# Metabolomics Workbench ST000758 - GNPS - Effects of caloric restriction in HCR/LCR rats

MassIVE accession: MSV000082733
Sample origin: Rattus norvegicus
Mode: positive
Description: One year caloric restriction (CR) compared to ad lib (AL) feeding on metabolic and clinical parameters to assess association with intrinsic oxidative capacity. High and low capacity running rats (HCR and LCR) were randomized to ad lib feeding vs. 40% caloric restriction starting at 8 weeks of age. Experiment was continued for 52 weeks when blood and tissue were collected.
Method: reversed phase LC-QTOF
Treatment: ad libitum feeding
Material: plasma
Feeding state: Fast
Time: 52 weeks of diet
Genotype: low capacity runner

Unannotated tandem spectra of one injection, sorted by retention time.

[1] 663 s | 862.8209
strong (>30%): 862.8133 565.5529 589.5527
medium (5-30%): 563.5419 561.5223 845.7902 591.5662 603.5350 575.5118
weak (<5%): 617.5846

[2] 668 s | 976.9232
strong (>30%): 976.9180
medium (5-30%): 88.1141
weak (<5%): 857.7224 369.3525 959.8995 720.5849 649.6078 959.8099 958.7232 593.5894

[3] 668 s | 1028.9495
strong (>30%): 1028.9521
medium (5-30%): 635.9383 88.1132 636.9374 634.9306
weak (<5%): 1025.6652 762.0071 370.3552 369.3547 761.0079

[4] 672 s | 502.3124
strong (>30%): 502.3171 88.1126
medium (5-30%): 369.3452 485.3394 467.4097
weak (<5%): 369.3633 359.2107 102.1260 205.1998 291.2299

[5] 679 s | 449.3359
strong (>30%): 59.0638
medium (5-30%): 414.2897 88.1125

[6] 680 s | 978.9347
strong (>30%): 978.9352
medium (5-30%): 88.1137 961.7336
weak (<5%): 961.6987 677.6592 961.8174 295.2295 369.3501 565.5309 961.7949

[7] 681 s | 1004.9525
strong (>30%): 1004.9464
medium (5-30%): 88.1137
weak (<5%): 369.3468 370.3590 963.8532 621.4828 369.3593 468.3593 627.5350 996.1917

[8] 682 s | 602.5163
strong (>30%): 602.5222 88.1124
medium (5-30%): 469.3584 455.3474

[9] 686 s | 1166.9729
strong (>30%): 429.3721 1166.9618 445.3658
medium (5-30%): 1149.9462 369.3472 1131.9365
weak (<5%): 397.3815 1131.8953 1101.8978 763.5849

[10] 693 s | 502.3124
strong (>30%): 502.3166 88.1134 369.3520
medium (5-30%): 485.3431
weak (<5%): 485.3085 442.2842 161.1391 359.2032 222.1582 467.4291

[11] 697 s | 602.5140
strong (>30%): 602.5163 88.1135
medium (5-30%): 369.3605 483.3696
weak (<5%): 525.2302 413.2908

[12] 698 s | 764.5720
strong (>30%): 764.5749 579.5325
medium (5-30%): 102.1288 617.1769
weak (<5%): 729.3477 747.6170 465.3558 184.0754 616.1730 88.1145

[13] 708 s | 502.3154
strong (>30%): 502.3189 88.1123 369.3524
medium (5-30%): 467.4037 485.3520
weak (<5%): 485.3311 102.1289 177.1118

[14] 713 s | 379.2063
strong (>30%): 214.9529 258.9544 149.0206 256.9661 362.3191 275.0145 257.9751
medium (5-30%): 227.1819 88.1148 257.0274

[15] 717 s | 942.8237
strong (>30%): 369.3514 942.8242
medium (5-30%): 925.7974 495.4197 431.3876
weak (<5%): 430.3789 557.4528 925.6589 135.1180

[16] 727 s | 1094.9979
strong (>30%): 1095.0017
medium (5-30%): 797.7369 599.5021
weak (<5%): 1077.9790 429.3683 369.3520 430.3733 1029.8403 1077.9435 795.7214

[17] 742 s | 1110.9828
strong (>30%): 1093.9484 1110.9720 1075.9382
medium (5-30%): 429.3726 369.3515 663.5701
weak (<5%): 295.2265 725.6014 430.3751 553.4983

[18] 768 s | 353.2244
strong (>30%): 353.2292
weak (<5%): 232.9191 293.0309 262.0895 293.0699 336.2206 88.1149 59.0643 335.2495 292.9881

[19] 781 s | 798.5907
strong (>30%): 391.2839
medium (5-30%): 798.5898 149.0229 279.1596 167.0333
weak (<5%): 408.3121 261.1480 113.1320 184.0714 780.5528

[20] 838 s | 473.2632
strong (>30%): 413.2658 473.2623
medium (5-30%): 59.0634 301.1443 386.9903
weak (<5%): 414.2675 415.2699 88.1140 412.9971 413.3249

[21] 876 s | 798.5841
strong (>30%): 391.2839
medium (5-30%): 798.5854 149.0231 279.1577 167.0337
weak (<5%): 261.1508 408.3096 780.5400 113.1333 184.0723

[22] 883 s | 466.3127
strong (>30%): 466.3173 88.1130
medium (5-30%): 433.0849 74.0981
weak (<5%): 449.3470 449.1136 75.1005 102.1283

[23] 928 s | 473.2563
strong (>30%): 413.2675
medium (5-30%): 59.0625
weak (<5%): 301.1400 88.1117 415.2877 414.2730 368.9892

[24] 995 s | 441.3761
strong (>30%): 441.3695 88.1136
medium (5-30%): 380.9474 59.0639 276.9462 381.0939 424.4488 364.1986 294.9556 102.1289

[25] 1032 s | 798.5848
strong (>30%): 391.2834
medium (5-30%): 149.0233 798.5911 279.1587 167.0337
weak (<5%): 261.1478 408.3131 113.1327

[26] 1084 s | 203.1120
strong (>30%): 101.0085 83.0002 143.0548 161.0650 143.0164
medium (5-30%): 119.0186 203.1110 142.9315 186.1115 161.0287

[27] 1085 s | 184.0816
strong (>30%): 101.0094 82.9984 124.0256
medium (5-30%): 142.0387 101.9478 143.0541 125.1082 119.0192 96.0858 161.0702

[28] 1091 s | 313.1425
strong (>30%): 149.0222 91.0555 205.0880
medium (5-30%): 313.1455 295.2369 296.2253 294.9099
weak (<5%): 296.1872 121.0336 239.0667

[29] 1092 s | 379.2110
strong (>30%): 214.9536 256.9636
medium (5-30%): 258.9569 232.9642 172.9412 154.9347 318.9648 256.9959 276.9640 258.9386

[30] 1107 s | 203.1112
strong (>30%): 101.0082 82.9995 143.0550 119.0195
medium (5-30%): 161.0665 161.0312 203.1125 143.0168 111.0071 185.0913

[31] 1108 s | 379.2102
strong (>30%): 214.9541
medium (5-30%): 256.9683 149.0206 232.9633 258.9467 172.9444 274.9729 318.9606 275.0110 258.9734

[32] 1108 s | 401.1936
strong (>30%): 401.1941
medium (5-30%): 296.9604 289.0730 301.1345 280.9331 296.9818
weak (<5%): 88.1169 236.9315 289.0602 214.9555
